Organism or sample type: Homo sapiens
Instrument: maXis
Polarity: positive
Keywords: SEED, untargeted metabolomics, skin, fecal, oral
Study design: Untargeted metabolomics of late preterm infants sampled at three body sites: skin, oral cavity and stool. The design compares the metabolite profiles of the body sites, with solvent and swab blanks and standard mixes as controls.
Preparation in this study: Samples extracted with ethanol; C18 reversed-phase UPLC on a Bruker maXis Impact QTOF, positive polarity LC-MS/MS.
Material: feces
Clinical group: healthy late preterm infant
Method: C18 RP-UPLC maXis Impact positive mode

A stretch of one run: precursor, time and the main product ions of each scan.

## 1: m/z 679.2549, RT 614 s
Very strong (> 60 %): m/z 365.1378
Strong (25–60 %): m/z 337.1060
Medium (5–25 %): m/z 338.1101 366.1408
Weak (≤ 5 %): m/z 367.1413

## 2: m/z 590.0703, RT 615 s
Very strong (> 60 %): m/z 590.0707
Medium (5–25 %): m/z 174.0729 505.3357
Weak (≤ 5 %): m/z 155.0789 157.1038 175.0728 203.0963 209.0311 232.1151 249.0648 305.1725 351.2274 365.1505 380.2506 389.2549 447.2936 467.3108 481.2377 483.2267 539.2713 563.3775 564.3777

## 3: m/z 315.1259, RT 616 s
Very strong (> 60 %): m/z 149.0603
Strong (25–60 %): m/z 105.0339
Medium (5–25 %): m/z 150.0618
Weak (≤ 5 %): m/z 106.0403

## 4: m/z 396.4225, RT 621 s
Very strong (> 60 %): m/z 396.4210
Medium (5–25 %): m/z 144.1394
Weak (≤ 5 %): m/z 88.0769 147.1190 284.2912

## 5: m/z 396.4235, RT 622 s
Very strong (> 60 %): m/z 396.4214
Medium (5–25 %): m/z 144.1391
Weak (≤ 5 %): m/z 172.1654

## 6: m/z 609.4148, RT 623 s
Very strong (> 60 %): m/z 609.4156
Medium (5–25 %): m/z 99.0826 117.0923 203.0921 232.1173 365.1410
Weak (≤ 5 %): m/z 115.0768 174.0725 233.1116 249.0670 438.2907 447.2930 563.3939

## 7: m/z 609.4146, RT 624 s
Very strong (> 60 %): m/z 609.4169
Medium (5–25 %): m/z 389.2518 447.2929 563.3776
Weak (≤ 5 %): m/z 117.0928 174.0688 175.0695 203.0931 232.1094 247.0469 249.0636 261.1375 307.1089 342.2246 365.1473 380.2495 409.2654 438.2884 467.3022 503.3215 505.3347 539.2747

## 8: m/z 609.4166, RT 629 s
Very strong (> 60 %): m/z 609.4167
Medium (5–25 %): m/z 447.2979
Weak (≤ 5 %): m/z 117.0915 155.0784 174.0730 175.0697 175.1327 203.0950 204.0933 209.0305 232.1144 249.0631 307.1041 313.1978 380.2463 389.2531 409.2712 438.2925 467.3118 496.3367 505.3376 563.3823

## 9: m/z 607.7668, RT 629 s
Very strong (> 60 %): m/z 174.0711 203.0942 232.1153 389.2528 447.2981 505.3353 563.3770
Strong (25–60 %): m/z 99.0802 117.0920 155.0800 233.1130 249.0630 261.1366 313.1989 331.2115 351.2285 371.2418 380.2500 409.7708 448.2987 467.3156 496.3336

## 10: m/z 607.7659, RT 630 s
Very strong (> 60 %): m/z 203.0946 232.1136 389.2591 447.2928 505.3363
Strong (25–60 %): m/z 99.0818 117.0917 174.0711 175.1347 249.0583 261.1380 331.2091 351.2223 380.2482 409.2672 438.2919 467.3163 467.8088 496.3313 496.8384 525.3563 563.3787

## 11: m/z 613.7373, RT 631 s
Very strong (> 60 %): m/z 610.0838 610.4210
Strong (25–60 %): m/z 249.0638 610.7532
Medium (5–25 %): m/z 174.0692 175.0692 203.0944 204.0904 209.0318 232.1146 233.1134 247.0462 307.1063 365.1437 371.2414 447.2917 481.2350 505.3363 563.3832 597.3109 609.7538 611.0864

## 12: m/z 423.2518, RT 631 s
Very strong (> 60 %): m/z 180.9897
Strong (25–60 %): m/z 152.9935 162.9792
Medium (5–25 %): m/z 134.9858 154.0005 181.9971 199.0014 237.0534
Weak (≤ 5 %): m/z 115.9661

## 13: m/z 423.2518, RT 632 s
Very strong (> 60 %): m/z 180.9903
Strong (25–60 %): m/z 152.9964 162.9796
Medium (5–25 %): m/z 134.9841 181.9925 199.0000 421.2110

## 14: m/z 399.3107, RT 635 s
Very strong (> 60 %): m/z 399.3099
Medium (5–25 %): m/z 115.9649
Weak (≤ 5 %): m/z 105.0338 116.9729 133.9754 163.0788 247.9368 397.3004 397.3323

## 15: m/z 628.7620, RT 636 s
Very strong (> 60 %): m/z 628.7632
Medium (5–25 %): m/z 115.0769 117.0908 203.0936 389.2512 447.3010 505.3349 621.4205
Weak (≤ 5 %): m/z 174.0719 233.1147 247.0512 249.0656 313.1956 317.1696 380.2527 409.2648 409.7786 467.3160 625.0358

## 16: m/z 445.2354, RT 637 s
Very strong (> 60 %): m/z 443.3365
Medium (5–25 %): m/z 259.0358 333.1071 389.1689 445.2346
Weak (≤ 5 %): m/z 179.0681 315.0958 345.1808 352.8376 371.1623 443.2673

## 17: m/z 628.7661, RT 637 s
Very strong (> 60 %): m/z 628.7632
Medium (5–25 %): m/z 389.2514 438.2858 447.2962 505.3408 563.3792 621.4286
Weak (≤ 5 %): m/z 117.0903 157.1204 174.0715 175.1344 186.1270 203.0947 232.1145 342.2240 351.2278 371.2333 409.2686 467.3188 496.3358 564.3887 626.0372

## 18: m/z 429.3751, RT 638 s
Very strong (> 60 %): m/z 165.0916
Medium (5–25 %): m/z 121.1040 137.0967 149.0604 149.0979 159.1175 163.1125 164.0846 166.0945 173.1334 177.0911 177.1288 187.1116 191.1063 201.1283 205.1232 219.1380 427.2986 427.3423 429.3708
Weak (≤ 5 %): m/z 233.1537

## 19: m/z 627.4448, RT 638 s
Very strong (> 60 %): m/z 624.0362
Medium (5–25 %): m/z 117.0924 174.0732 232.1142 389.2521 409.2657 438.2863 447.2962 505.3397 542.0110 563.3836 621.4241 625.0377
Weak (≤ 5 %): m/z 115.0760 155.0811 203.0940 313.2017 351.2281 438.7945 467.3112 560.0328 623.0355

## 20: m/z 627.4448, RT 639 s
Very strong (> 60 %): m/z 624.0361
Medium (5–25 %): m/z 175.1337 203.0906 232.1150 261.1366 331.2092 389.2506 447.2958 479.9936 496.3323 505.3355 542.0182 560.0239 563.3842 621.4197 623.0266 625.0347
Weak (≤ 5 %): m/z 117.0900 467.3070 506.3427 525.3558 622.4276

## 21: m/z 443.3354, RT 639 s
Very strong (> 60 %): m/z 443.3372
Medium (5–25 %): m/z 179.0697 389.1717
Weak (≤ 5 %): m/z 259.0390 315.0939 333.1120 441.3178

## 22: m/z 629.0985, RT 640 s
Very strong (> 60 %): m/z 629.0992
Medium (5–25 %): m/z 389.2505 447.2929 505.3391 621.4201
Weak (≤ 5 %): m/z 115.0761 117.0908 175.1340 203.0936 204.0915 209.0329 249.0633 331.2075 371.2441 380.2499 409.2705 438.2925 467.3070 496.3300 554.3800 563.3754 622.4254

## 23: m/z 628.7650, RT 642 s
Very strong (> 60 %): m/z 628.7633
Medium (5–25 %): m/z 389.2539 447.2957 621.4223
Weak (≤ 5 %): m/z 117.0920 155.0775 174.0723 175.1342 203.0938 209.0305 232.1121 249.0647 331.2096 351.2276 371.2398 380.2473 380.7506 438.2928 467.3111 467.8111 505.3362 563.3812

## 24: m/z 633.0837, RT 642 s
Very strong (> 60 %): m/z 629.4340 629.7676
Strong (25–60 %): m/z 630.0995
Medium (5–25 %): m/z 174.0720 203.0969 232.1176 249.0621 261.1363 290.1558 307.1047 365.1461 423.1940 447.2916 481.2348 505.3302 539.2727 563.3762 597.3066 599.3143 621.4221 629.1028 630.4367

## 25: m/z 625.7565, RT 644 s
Very strong (> 60 %): m/z 622.0313 623.0344
Medium (5–25 %): m/z 477.9912 540.0073 541.0116 558.0187 624.0351
Weak (≤ 5 %): m/z 331.9543 351.9628 393.9711 413.9777 415.9736 447.2948 455.9870 475.9935 478.9918 505.3386 559.0214

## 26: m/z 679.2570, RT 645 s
Very strong (> 60 %): m/z 365.1373
Strong (25–60 %): m/z 337.1058
Medium (5–25 %): m/z 338.1102 366.1394
Weak (≤ 5 %): m/z 365.0624 367.1447

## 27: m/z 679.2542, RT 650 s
Very strong (> 60 %): m/z 365.1368
Strong (25–60 %): m/z 337.1063
Medium (5–25 %): m/z 338.1112 366.1403
Weak (≤ 5 %): m/z 367.1457

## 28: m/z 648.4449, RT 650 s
Very strong (> 60 %): m/z 337.1069 648.4472
Medium (5–25 %): m/z 203.0938 338.1096 389.2512 438.2935 447.2988 505.3371 563.3785 621.4223
Weak (≤ 5 %): m/z 99.0821 115.0766 174.0712 175.1364 209.0316 233.1104 247.0455 261.1370 351.2286 380.2478 496.3339 503.3104

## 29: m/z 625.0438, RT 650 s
Very strong (> 60 %): m/z 622.0318
Medium (5–25 %): m/z 540.0078 623.0345
Weak (≤ 5 %): m/z 393.9715 475.9957 477.9910 558.0188

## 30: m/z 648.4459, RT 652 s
Very strong (> 60 %): m/z 648.4460
Strong (25–60 %): m/z 337.1052
Medium (5–25 %): m/z 389.2514 438.2876 447.2943 467.3091 505.3338 563.3776 621.4184
Weak (≤ 5 %): m/z 117.0906 175.1355 186.1224 203.0939 232.1136 338.1113 380.2484 409.2680 467.8153 496.3399 525.3538 554.3760 622.4173

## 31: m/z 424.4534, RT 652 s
Very strong (> 60 %): m/z 424.4534
Strong (25–60 %): m/z 180.9901
Medium (5–25 %): m/z 152.9962 162.9799 199.0018 200.2021
Weak (≤ 5 %): m/z 115.9650 130.9985 134.9842 172.1718 181.9890 201.2014 228.2330 237.0546 256.2642

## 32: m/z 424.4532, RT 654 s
Very strong (> 60 %): m/z 424.4524
Strong (25–60 %): m/z 152.9956 180.9908
Medium (5–25 %): m/z 115.9648 134.9856 162.9794 199.0017 200.2006
Weak (≤ 5 %): m/z 172.1715 201.2051

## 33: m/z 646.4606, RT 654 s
Very strong (> 60 %): m/z 337.1053 389.2516 409.2697 438.2899 447.2936 505.3345 621.4244
Strong (25–60 %): m/z 115.0766 117.0917 157.1227 175.1352 186.1230 203.0948 233.1762 313.2000 351.2313 380.2494 409.7674 438.7925 467.3141 525.3514 563.3792

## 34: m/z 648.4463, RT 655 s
Very strong (> 60 %): m/z 648.4461
Strong (25–60 %): m/z 337.1061
Medium (5–25 %): m/z 117.0914 338.1077 380.2485 389.2533 409.2695 447.2970 496.3287 505.3360 563.3802 621.4230
Weak (≤ 5 %): m/z 174.0729 175.1340 331.2139 409.7684 438.2905 438.7899 448.3015 467.3138 496.8366 564.3840

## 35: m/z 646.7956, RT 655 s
Very strong (> 60 %): m/z 337.1065 447.2941
Strong (25–60 %): m/z 117.0926 157.1237 175.1346 186.1247 380.2441 389.2536 409.2671 438.2905 467.3127 505.3359 563.3831 621.4217
Medium (5–25 %): m/z 232.1154 313.2007 331.2078 351.2294 448.2964 467.8146 496.3362 525.3519

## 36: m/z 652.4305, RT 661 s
Very strong (> 60 %): m/z 337.1054 648.7807 649.1158
Strong (25–60 %): m/z 649.4508
Medium (5–25 %): m/z 174.0713 175.0725 203.0956 209.0324 232.1136 249.0652 307.1041 338.1077 365.1454 447.2914 481.2279 505.3363 539.2696 563.3763 621.4230 648.4490 649.7847
Weak (≤ 5 %): m/z 597.3156

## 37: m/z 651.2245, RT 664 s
Very strong (> 60 %): m/z 648.1121 648.4464 648.7814
Strong (25–60 %): m/z 337.1061 649.1127
Medium (5–25 %): m/z 338.1080 649.4500
Weak (≤ 5 %): m/z 117.0919 174.0739 175.1336 209.0297 233.1097 307.1015 365.1476 539.2700 621.4241 647.9750

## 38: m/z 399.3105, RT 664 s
Very strong (> 60 %): m/z 399.3092
Medium (5–25 %): m/z 115.9648 117.9607 133.9757 396.4235
Weak (≤ 5 %): m/z 105.0353 116.9733 163.0743

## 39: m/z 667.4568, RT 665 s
Very strong (> 60 %): m/z 667.4620
Medium (5–25 %): m/z 115.0756 380.2508 389.2444 438.2949 467.3070 563.3852
Weak (≤ 5 %): m/z 157.1216 175.1303 186.1265 203.0956 233.1749 380.7561 387.2372 408.2572 445.2788 447.2959 496.3383 505.3396 561.3633 603.4122 621.4248

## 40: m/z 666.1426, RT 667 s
Very strong (> 60 %): m/z 175.1333 380.2487 389.2498 409.2675 438.2906 447.2937 505.3382 563.3785 621.4244
Strong (25–60 %): m/z 99.0827 115.0769 117.0925 342.2213 409.7743 467.3158 467.8184 496.3329 503.3304 525.3590 554.3690 622.4276 663.4712

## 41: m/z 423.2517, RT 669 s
Very strong (> 60 %): m/z 180.9901
Strong (25–60 %): m/z 152.9952 162.9797
Medium (5–25 %): m/z 134.9851 199.0018 237.0557
Weak (≤ 5 %): m/z 321.1412

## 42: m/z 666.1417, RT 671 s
Very strong (> 60 %): m/z 389.2519 438.2901 447.2964 505.3371 621.4203
Strong (25–60 %): m/z 117.0923 157.1243 175.1329 186.1257 203.0938 313.1999 371.2368 380.2484 409.2643 409.7717 438.7921 467.3095 467.8126 496.3329 554.3713 563.3816 622.4232

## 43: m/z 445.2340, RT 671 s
Very strong (> 60 %): m/z 443.3363
Strong (25–60 %): m/z 445.2331
Medium (5–25 %): m/z 179.0672 315.0987 333.1094 389.1700
Weak (≤ 5 %): m/z 133.9768 259.0336 343.1688

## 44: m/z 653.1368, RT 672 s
Very strong (> 60 %): m/z 337.1059
Medium (5–25 %): m/z 87.0457 108.0864 115.0756 117.0917 137.1079 175.1346 233.1785 338.1090 447.2917 505.3386 563.3817
Weak (≤ 5 %): m/z 99.0791 157.1209 166.1294 195.1495 249.0606 337.0418 389.2550 429.2858 506.3502 621.4230

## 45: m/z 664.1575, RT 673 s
Very strong (> 60 %): m/z 389.2520 409.2702 438.2896 447.2950 467.3110 505.3377 621.4199
Strong (25–60 %): m/z 117.0910 157.1035 175.1337 186.1248 331.2109 371.2430 380.2466 380.7529 409.7725 438.7927 467.8098 496.3317 506.3391 525.3531 563.3804

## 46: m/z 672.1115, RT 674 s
Very strong (> 60 %): m/z 668.4631
Strong (25–60 %): m/z 668.7965
Medium (5–25 %): m/z 117.0930 155.0810 174.0741 203.0939 232.1134 249.0633 251.0655 261.1368 305.0892 307.1017 365.1467 447.2963 481.2310 539.2830 563.3673 599.3173 621.4242 668.1266 669.1295 669.4677

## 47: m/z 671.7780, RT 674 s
Very strong (> 60 %): m/z 668.1296 668.4607
Strong (25–60 %): m/z 668.7988
Medium (5–25 %): m/z 174.0727 203.0935 505.3396 563.3777 621.4210 667.7924 669.1336
Weak (≤ 5 %): m/z 99.0817 155.0815 209.0329 232.1125 249.0635 261.1374 307.1012 481.2313 539.2694 597.3120 655.3625 669.4600

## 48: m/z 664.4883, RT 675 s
Very strong (> 60 %): m/z 389.2540 409.2695 447.2952 505.3388
Strong (25–60 %): m/z 99.0826 117.0918 157.1226 175.1340 186.1264 233.1780 313.2015 351.2283 380.2496 409.7718 438.2914 438.7920 467.3124 467.8149 496.3329 525.3584 563.3810 621.4258

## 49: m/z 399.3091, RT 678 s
Very strong (> 60 %): m/z 399.3094
Strong (25–60 %): m/z 352.6815
Medium (5–25 %): m/z 115.9642 116.9713 147.1167 208.0391 248.0706 264.1031 271.1126 344.6652 353.1818 353.6776
Weak (≤ 5 %): m/z 105.0331 117.9594 173.1356 191.1446 230.0625 249.0685 325.1523 328.0306 329.0506 397.2904

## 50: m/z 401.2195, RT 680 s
Very strong (> 60 %): m/z 399.3107
Strong (25–60 %): m/z 352.6808 353.1810
Medium (5–25 %): m/z 105.0344 115.9637 116.9721 117.9600 133.9732 147.1191 191.1442 248.0690 250.0630 264.1027 266.0960 271.1108 297.1172 324.6519 344.6666 353.6772 354.1798
Weak (≤ 5 %): m/z 291.0797 354.6768

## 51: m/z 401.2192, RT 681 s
Very strong (> 60 %): m/z 399.3095
Strong (25–60 %): m/z 352.6797
Medium (5–25 %): m/z 115.9638 116.9708 117.9594 133.9747 147.1161 163.0759 248.0736 324.6514 344.6625 353.1810 353.6791 354.1820
Weak (≤ 5 %): m/z 177.9827 250.0755 264.1031 291.0832 325.1454 354.6728 393.9734

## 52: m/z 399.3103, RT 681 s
Very strong (> 60 %): m/z 399.3091
Medium (5–25 %): m/z 115.9660 344.6678 352.6806 353.1808
Weak (≤ 5 %): m/z 117.9604 133.9741 147.1156 191.1440 248.0689 264.1021 266.1016 353.6760 373.9635

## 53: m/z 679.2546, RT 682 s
Very strong (> 60 %): m/z 365.1360
Strong (25–60 %): m/z 337.1044 366.1425
Medium (5–25 %): m/z 338.1086 676.7879 677.1316 677.4631
Weak (≤ 5 %): m/z 117.0917 157.1271 175.1340 233.1726 367.1407 387.2382 389.2536 438.7980 447.2908 496.3376 563.3737

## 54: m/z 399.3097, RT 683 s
Very strong (> 60 %): m/z 399.3105
Medium (5–25 %): m/z 115.9635 116.9732 118.9676 133.9724 352.6795
Weak (≤ 5 %): m/z 117.9589 135.9734 147.1135 149.0623 149.9872 247.9331 353.1899 353.6687

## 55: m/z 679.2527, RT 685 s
Very strong (> 60 %): m/z 365.1371
Strong (25–60 %): m/z 337.1059
Medium (5–25 %): m/z 338.1077 366.1393 389.2512 447.2937 496.3341 505.3388 563.3857 676.7906 677.1283
Weak (≤ 5 %): m/z 157.1221 175.1327 233.1771 351.2304 367.1440 380.2440 409.2710 438.2864 438.7905 621.4288 677.4645

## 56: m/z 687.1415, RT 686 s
Very strong (> 60 %): m/z 687.1415
Medium (5–25 %): m/z 117.0921 175.1340 380.2487 389.2531 409.2666 438.2900 447.2928 467.3129 505.3356 525.3501 563.3796 621.4181 679.4637
Weak (≤ 5 %): m/z 186.1252 331.2121 409.7657 439.2958 496.3311 506.3425 525.8555 680.4640

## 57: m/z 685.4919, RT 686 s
Very strong (> 60 %): m/z 389.2520 409.2718 438.2883 447.2919 467.3128 505.3370 563.3787 621.4186 679.4636 680.4600
Strong (25–60 %): m/z 117.0898 175.1327 233.1738 351.2285 371.2437 380.2498 438.7916 467.8135 496.3379 554.3683 583.3961 622.4141

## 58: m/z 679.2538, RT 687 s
Very strong (> 60 %): m/z 365.1375
Strong (25–60 %): m/z 337.1072
Medium (5–25 %): m/z 175.1338 338.1101 366.1381 389.2542 447.2921 621.4268 676.7976 677.4645
Weak (≤ 5 %): m/z 117.0918 157.1209 313.1990 380.2465 409.2651 438.2892 467.3111 467.8111 505.3380 525.3746 563.3759 583.3971

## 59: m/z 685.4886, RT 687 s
Very strong (> 60 %): m/z 389.2518 447.2950 505.3370 563.3782 621.4173 679.4648
Strong (25–60 %): m/z 117.0918 157.1216 175.1330 186.1246 233.1768 351.2235 371.2444 380.2460 380.7492 409.2679 438.2882 438.7940 467.3132 496.3370 496.8336 680.4662

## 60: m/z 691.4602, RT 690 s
Very strong (> 60 %): m/z 687.8069
Strong (25–60 %): m/z 688.1426
Medium (5–25 %): m/z 174.0737 175.0680 183.0773 203.0945 209.0330 232.1163 247.0465 249.0460 290.1568 307.1058 423.1903 505.3362 539.2675 563.3795 564.3809 655.3499 679.4603 687.4818 688.4807 691.4681

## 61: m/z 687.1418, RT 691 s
Very strong (> 60 %): m/z 687.1407
Medium (5–25 %): m/z 389.2522 409.2702 447.2946 467.3122 505.3356 621.4194 679.4628
Weak (≤ 5 %): m/z 157.1047 175.1331 186.1249 380.2478 380.7510 409.7718 438.2883 438.7937 467.8121 496.3315 496.8372 525.3553 563.3796 680.4615

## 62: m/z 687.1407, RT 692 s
Very strong (> 60 %): m/z 687.1388
Medium (5–25 %): m/z 389.2523 409.2681 438.2910 447.2948 505.3335 563.3758 679.4618
Weak (≤ 5 %): m/z 115.0767 117.0919 175.1323 351.2273 380.2462 438.7949 467.3137 496.3329 496.8293 525.3525 554.3724 621.4203 622.4213 680.4662

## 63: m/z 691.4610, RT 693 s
Very strong (> 60 %): m/z 687.8077 688.1425
Strong (25–60 %): m/z 249.0632 688.4773
Medium (5–25 %): m/z 99.0821 174.0733 175.0696 203.0921 209.0351 247.0464 307.1084 367.1413 423.1859 447.2955 505.3296 539.2706 563.3887 597.3152 621.4212 655.3476 679.4622 687.4731
